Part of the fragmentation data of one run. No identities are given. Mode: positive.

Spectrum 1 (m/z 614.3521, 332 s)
102.068 22
124.080 32
133.086 100
135.100 13
139.032 16
144.076 45
146.094 29
166.089 61
168.105 13
175.095 15
177.111 70
178.113 15
188.102 50
210.117 19
221.136 31
232.128 16
254.141 13
265.165 16
277.101 15
525.287 13

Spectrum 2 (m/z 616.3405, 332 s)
102.068 11
124.080 7
133.086 33
134.088 5
144.076 18
146.092 7
155.097 6
156.074 4
166.089 23
177.111 29
188.103 18
221.137 8
243.115 5
309.193 5
331.168 5
393.204 5
419.225 4
525.284 5
613.334 5
613.998 24
614.333 25
614.676 11
616.342 100

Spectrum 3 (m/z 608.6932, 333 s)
102.067 43
110.072 8
111.044 6
117.091 11
120.080 7
124.080 27
133.086 100
136.077 7
144.077 29
146.093 8
152.057 6
155.097 22
159.091 20
166.090 25
175.098 11
177.112 58
188.100 18
209.098 6
210.110 8
221.137 17
232.126 12
243.121 6
265.166 8
266.121 10
269.124 7
354.701 9
439.744 7
479.251 6
507.272 6
551.295 6
568.284 6

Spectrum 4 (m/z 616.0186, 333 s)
102.067 18
120.082 9
124.080 16
133.087 100
144.076 51
146.093 32
155.097 21
166.089 41
168.107 8
175.095 14
177.111 69
188.100 32
210.116 13
221.135 14
233.066 8
254.142 10
265.166 9
287.146 12
309.191 9
331.169 14
349.184 8
438.223 8
481.267 9
523.260 12
569.318 12
613.343 8
614.001 24
614.333 29

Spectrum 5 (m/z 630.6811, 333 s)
124.081 7
129.105 3
133.087 25
134.089 3
144.076 21
146.093 3
155.097 4
166.089 13
168.105 4
177.111 22
188.102 10
210.117 3
221.138 6
232.129 4
243.123 3
262.121 3
569.305 4
603.330 3
628.675 16
629.010 17
630.681 100

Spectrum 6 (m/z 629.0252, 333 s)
102.067 37
117.093 16
124.081 20
133.086 88
134.089 14
144.076 100
146.093 23
155.099 16
166.088 66
177.111 87
178.116 14
188.103 61
210.115 25
221.136 33
232.129 15
254.138 16
283.178 16
349.181 19
437.241 18

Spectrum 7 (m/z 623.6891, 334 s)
133.086 4
393.969 4
477.987 5
540.004 15
558.016 5
622.028 100

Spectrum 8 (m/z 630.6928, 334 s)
102.068 34
117.093 11
124.081 27
133.086 100
144.076 73
146.095 11
155.098 22
159.096 11
166.088 38
168.105 18
177.112 85
178.116 11
188.103 60
210.116 17
221.137 30
232.131 11
265.163 15
349.182 11
375.197 12
393.211 12
437.235 20
463.250 12
525.281 13
595.331 13
613.341 17
628.672 53
629.008 27

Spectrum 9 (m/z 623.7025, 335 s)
477.988 4
540.004 10
622.029 100

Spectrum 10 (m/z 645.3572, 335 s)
102.066 4
110.070 4
120.080 4
124.079 5
129.102 4
133.085 21
136.076 4
140.032 4
144.075 20
146.092 6
166.088 15
177.111 18
183.117 3
188.103 9
221.138 4
243.121 4
265.159 4
479.244 3
613.327 3
643.351 19
643.690 20
645.357 100

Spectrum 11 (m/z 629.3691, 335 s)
102.068 33
113.062 10
124.079 19
133.086 100
139.035 10
144.077 65
146.092 30
155.096 23
166.089 21
168.107 13
175.099 10
177.111 60
178.117 11
188.101 29
190.117 22
199.120 12
210.114 11
221.137 24
287.142 13
375.193 12
393.209 10
437.242 11
481.262 12
569.312 13
571.318 10

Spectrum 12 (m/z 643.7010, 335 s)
102.067 28
110.073 17
124.080 16
129.100 21
133.086 100
136.076 18
144.075 61
146.093 18
155.097 13
156.075 15
166.087 51
175.091 16
177.111 78
188.103 50
210.112 23
221.136 35
232.126 13
254.144 14
331.172 24
379.192 14
437.229 13
481.264 13
493.266 12
525.287 14
569.308 17

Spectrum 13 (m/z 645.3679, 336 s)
102.067 43
110.073 15
117.091 10
122.063 9
124.082 29
133.085 91
144.076 58
146.093 18
155.096 22
166.090 57
167.085 10
177.111 100
178.113 11
188.100 23
209.106 9
221.136 28
232.128 9
265.162 14
437.229 9
481.260 12
507.276 9
643.356 40
643.695 34

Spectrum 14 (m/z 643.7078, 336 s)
101.069 15
102.068 21
120.081 14
124.080 20
129.102 15
133.086 100
134.089 12
136.074 14
139.032 12
144.076 86
146.093 13
155.097 25
160.046 13
166.089 45
168.106 13
177.111 95
178.117 18
188.101 28
210.116 29
221.138 23
282.144 10
321.662 10
419.217 11
437.227 13
525.290 11
563.281 11

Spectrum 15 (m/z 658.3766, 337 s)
102.070 15
124.080 43
129.103 35
131.059 20
133.086 100
136.075 29
144.077 68
146.092 15
155.099 28
166.090 94
177.111 67
186.123 33
187.145 18
188.101 50
191.768 16
210.115 30
221.137 48
232.126 27
233.072 15
254.138 17
525.295 14
581.310 15
613.339 15

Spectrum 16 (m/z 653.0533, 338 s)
102.068 37
110.072 13
111.072 7
117.093 9
120.082 7
124.080 34
131.072 9
133.086 100
134.089 10
144.077 27
146.092 18
152.059 8
155.099 20
159.100 7
166.089 17
168.105 8
175.094 8
177.111 59
178.116 9
188.102 17
199.122 7
210.113 10
221.137 14
247.125 7
636.344 8

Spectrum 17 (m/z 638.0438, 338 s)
102.068 40
103.072 9
111.042 9
117.095 8
124.080 35
131.068 13
133.086 100
134.091 12
136.075 17
144.077 25
146.091 16
155.100 33
159.091 9
166.088 29
174.074 11
175.094 21
177.111 83
178.111 12
188.100 16
199.095 12
201.126 9
210.114 17
221.134 14
232.123 11
265.163 10
287.141 10
303.143 9
601.306 9
602.012 8
616.008 11
635.994 11

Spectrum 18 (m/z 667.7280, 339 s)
102.068 23
110.071 7
117.090 7
120.082 13
124.081 41
129.106 11
131.061 6
133.086 100
144.076 38
146.093 35
155.072 6
155.098 20
159.099 8
161.042 7
161.064 8
166.088 19
168.108 12
175.093 15
177.113 62
188.103 15
199.125 8
201.117 6
221.137 11
222.143 7
227.104 6
232.124 11
237.131 8
254.138 7
265.168 6
375.186 7
529.268 6
551.304 7
622.034 11
646.023 8
657.355 6
665.357 9

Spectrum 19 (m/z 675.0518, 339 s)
102.069 16
110.072 8
120.083 9
129.101 11
133.086 68
134.091 7
144.077 30
146.092 25
155.097 6
166.089 31
168.106 13
175.099 11
177.112 54
188.102 11
199.107 6
210.113 16
221.137 13
254.137 8
393.207 7
419.222 6
437.232 9
471.266 9
604.841 8
613.349 9
657.357 9
672.703 13
673.037 20
673.370 14
675.044 100

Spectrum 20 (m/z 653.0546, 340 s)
102.067 36
110.070 21
113.075 10
115.080 12
120.081 29
124.081 30
129.104 13
133.086 100
134.090 10
136.076 17
144.075 24
144.100 15
146.094 19
155.098 24
166.092 21
175.095 18
177.110 79
181.100 12
188.102 10
189.051 10
199.122 12
209.101 15
210.113 11
221.139 23
232.131 11
240.109 10
247.127 10
254.147 10
262.173 26
266.126 26
363.213 15
365.197 12
436.236 12
460.279 12
595.333 11
623.294 12

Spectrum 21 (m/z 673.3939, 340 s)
102.066 22
110.070 12
124.081 38
129.103 23
133.087 100
134.088 13
136.079 10
144.076 69
146.093 19
155.098 28
159.092 13
166.088 49
168.108 11
177.110 59
188.101 28
190.120 16
199.122 15
210.116 23
221.137 48
232.128 24
235.789 11
375.203 14
437.231 10
481.255 11
611.320 11

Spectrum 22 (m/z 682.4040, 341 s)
102.068 34
110.069 10
120.080 67
124.081 30
129.104 27
131.067 11
133.086 100
136.075 12
144.077 28
146.094 16
155.098 28
159.091 12
166.089 26
171.075 11
171.111 22
177.112 53
186.122 9
188.100 16
199.071 10
199.108 27
210.115 20
216.096 46
221.110 13
221.135 19
228.137 9
228.171 11
232.128 10
258.108 11
265.162 9
266.124 11
282.145 11
306.148 11
318.164 26
441.243 10
514.295 13
622.029 21

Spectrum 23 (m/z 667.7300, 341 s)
102.067 54
110.072 23
117.088 17
120.080 29
124.080 53
129.103 33
131.069 14
133.085 100
136.078 15
144.078 50
146.094 23
152.058 17
155.098 35
166.089 27
168.109 25
169.098 15
173.127 17
175.094 19
177.111 64
183.146 19
184.114 13
188.102 12
217.093 12
221.137 28
232.128 23
265.159 18
267.161 15
289.160 12
310.179 14
331.175 19
393.223 16
573.250 12
622.034 43
623.027 14

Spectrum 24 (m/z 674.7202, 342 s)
102.067 30
110.073 21
120.085 18
124.080 28
129.104 25
133.086 100
136.074 20
144.077 50
146.090 25
155.095 31
166.089 59
168.101 17
177.110 65
186.131 19
188.102 28
209.108 20
210.111 31
221.138 25
232.129 17
265.166 18
331.176 16
375.201 20
438.239 18
507.276 18
614.341 22
655.369 18
657.359 23
672.694 55
673.036 29

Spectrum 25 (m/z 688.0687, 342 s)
102.068 26
110.071 18
113.060 13
120.080 33
122.064 14
124.080 31
129.102 25
133.085 100
134.088 16
136.077 13
144.074 52
155.098 11
166.091 63
170.052 11
173.127 23
177.111 73
185.096 27
185.169 11
188.103 28
199.090 12
210.117 15
216.095 13
221.137 37
243.131 14
318.163 29
481.254 12
515.272 11
551.295 12
622.035 19

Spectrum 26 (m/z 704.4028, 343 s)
102.067 13
124.081 9
129.103 7
133.086 42
144.078 32
146.093 10
155.100 6
166.089 26
167.090 5
168.102 7
169.131 5
174.087 6
175.095 6
177.111 38
178.114 5
188.101 10
210.117 9
221.136 12
232.130 5
233.068 6
254.140 5
349.193 6
437.231 6
569.304 7
657.343 5
702.067 6
702.390 21
702.715 7
704.394 100

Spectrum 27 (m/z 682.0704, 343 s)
102.066 16
120.081 100
121.085 12
124.080 26
129.063 10
129.101 39
133.086 49
144.077 36
146.092 14
155.100 25
159.092 13
160.099 11
166.087 17
171.111 33
177.112 43
186.126 14
188.102 24
199.107 27
210.117 11
216.096 62
217.096 19
217.129 10
221.109 16
227.103 12
228.168 11
282.143 11
300.150 24
315.160 24
318.165 36
390.224 11
437.222 10
443.247 14
514.286 12
526.596 11
622.017 26
623.029 11

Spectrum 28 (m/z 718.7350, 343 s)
102.067 9
120.081 9
124.081 6
129.105 8
133.085 41
136.076 7
144.075 17
146.092 6
155.100 10
159.089 6
161.044 8
166.091 34
168.107 9
177.111 35
188.103 18
199.099 7
210.116 11
221.138 15
232.132 9
235.103 7
315.167 6
481.267 7
569.307 6
656.336 6
657.364 8
697.354 7
716.732 12
717.056 18
718.736 100

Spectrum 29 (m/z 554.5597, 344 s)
124.081 20
131.059 22
133.086 100
137.064 25
139.033 32
144.076 89
146.094 21
161.045 29
166.089 76
174.070 45
177.112 76
188.101 35
189.043 30
199.095 22
207.056 22
210.115 38
221.137 38
233.071 41
240.109 22
277.094 34
552.793 30
553.035 25

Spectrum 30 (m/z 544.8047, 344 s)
102.068 33
113.061 9
124.080 35
131.056 10
133.086 100
139.032 17
144.076 40
146.092 25
152.060 10
155.094 11
160.043 9
161.046 10
166.090 17
168.105 8
177.111 45
188.099 15
196.084 14
218.093 13
221.137 10
232.132 8
233.068 11
251.079 10
262.127 10
437.228 10
481.260 11
525.283 12
543.299 12
544.799 16

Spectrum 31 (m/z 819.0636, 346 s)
102.057 5
110.071 25
120.081 30
136.077 5
171.113 33
181.106 8
185.091 10
199.106 51
200.111 5
203.101 10
209.102 16
221.112 23
231.098 7
249.130 5
266.122 11
282.145 18
300.154 18
318.165 100
319.168 18
337.197 23
338.202 7
365.191 28
366.193 5
408.233 12
436.230 23
437.237 7
465.232 14
466.241 5
493.254 10
594.296 5
622.291 8
813.062 5
813.394 5

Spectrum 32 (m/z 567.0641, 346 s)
102.067 36
120.047 16
124.080 30
131.060 14
133.086 100
137.062 16
138.034 19
139.032 22
144.077 56
146.092 19
152.057 17
155.099 14
166.089 65
168.108 16
174.071 29
175.093 15
177.111 60
188.103 21
196.083 19
210.115 30
218.097 20
221.140 26
233.070 14
262.127 14
277.094 16
437.232 22
479.247 16
565.304 32
565.554 47
567.062 65

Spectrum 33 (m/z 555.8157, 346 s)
102.068 59
124.081 30
131.060 18
133.085 100
134.089 20
139.051 11
144.075 30
146.094 25
148.039 9
155.098 16
161.046 14
166.088 22
174.071 12
177.112 80
178.117 14
188.101 29
196.084 10
199.093 12
210.112 11
221.139 15
233.068 12
331.175 9
350.181 9
393.213 10
437.231 10
481.254 10
554.300 18

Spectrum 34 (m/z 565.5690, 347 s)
102.067 28
124.079 23
131.065 10
133.086 100
134.090 10
144.076 47
146.094 24
162.044 11
166.087 22
177.111 91
178.114 10
188.100 23
196.089 19
205.071 11
210.113 14
221.134 24
233.067 12
277.094 12
305.152 12
437.234 13
481.265 14
525.275 16
551.300 11
557.290 13
565.562 28

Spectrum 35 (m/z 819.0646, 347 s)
110.072 25
120.081 21
136.075 5
171.113 26
181.105 10
185.092 6
199.107 37
200.111 5
203.101 8
209.102 12
221.112 19
231.095 6
245.127 4
266.125 7
282.143 12
300.154 15
318.165 100
319.168 15
320.168 5
337.196 24
338.199 4
365.193 22
366.193 6
408.234 12
436.228 20
437.234 5
465.235 11
466.233 4
493.250 7
622.291 8
756.368 4
757.364 5
785.356 6

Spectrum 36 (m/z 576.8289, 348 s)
102.068 32
124.080 24
131.067 15
133.086 100
144.076 44
146.093 15
155.097 9
159.097 11
166.088 30
174.070 8
175.096 10
177.111 48
188.102 18
199.125 11
221.135 12
232.129 12
233.068 8
277.095 9
393.209 11
437.238 15
481.262 9
525.283 11
569.313 12
574.810 8

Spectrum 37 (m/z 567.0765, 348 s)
102.067 59
117.090 10
124.080 39
133.086 100
134.087 10
144.077 36
146.092 32
152.061 15
155.097 19
166.089 11
174.072 8
177.112 92
188.103 14
190.119 10
196.087 9
207.058 7
221.139 11
233.070 9
240.110 10
251.077 8
277.093 10
349.179 7
393.209 9
481.266 10
507.282 10
565.304 19
565.553 17

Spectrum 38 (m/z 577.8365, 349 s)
102.067 63
115.075 11
117.090 9
120.082 9
124.081 36
131.064 14
133.086 100
137.065 8
139.034 16
144.075 25
146.092 35
152.058 10
155.100 20
159.099 11
161.045 9
166.089 31
168.105 20
174.070 13
177.111 63
188.102 12
196.086 11
210.113 12
221.137 23
232.130 21
240.113 9
375.197 11
525.291 10
576.315 20

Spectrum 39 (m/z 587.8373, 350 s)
102.068 36
113.063 10
124.080 40
133.087 100
137.064 13
144.076 44
146.093 26
151.059 9
152.060 10
155.097 11
166.089 31
168.106 10
175.096 10
177.111 72
188.100 19
196.083 9
199.125 10
210.116 13
221.136 16
232.127 13
240.111 11
254.147 10
262.122 14
277.085 10
287.144 11
372.189 11
393.201 12
569.315 11

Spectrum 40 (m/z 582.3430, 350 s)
102.068 37
124.081 29
133.086 100
134.089 11
137.063 12
139.033 12
144.076 46
146.092 23
152.059 15
155.099 11
166.088 28
168.106 9
174.071 12
177.112 86
178.118 10
188.102 19
196.081 13
199.127 11
207.054 13
210.115 14
221.139 29
232.131 16
331.175 11
419.223 10
435.215 16
437.234 21
481.260 22
525.286 14
569.315 11
571.060 9

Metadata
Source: Homo sapiens
MS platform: maXis
Material: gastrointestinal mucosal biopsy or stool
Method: aqueous extract, maXis
Project: Human dataset
Keywords: Human, Gastrointestinal tract
Accession: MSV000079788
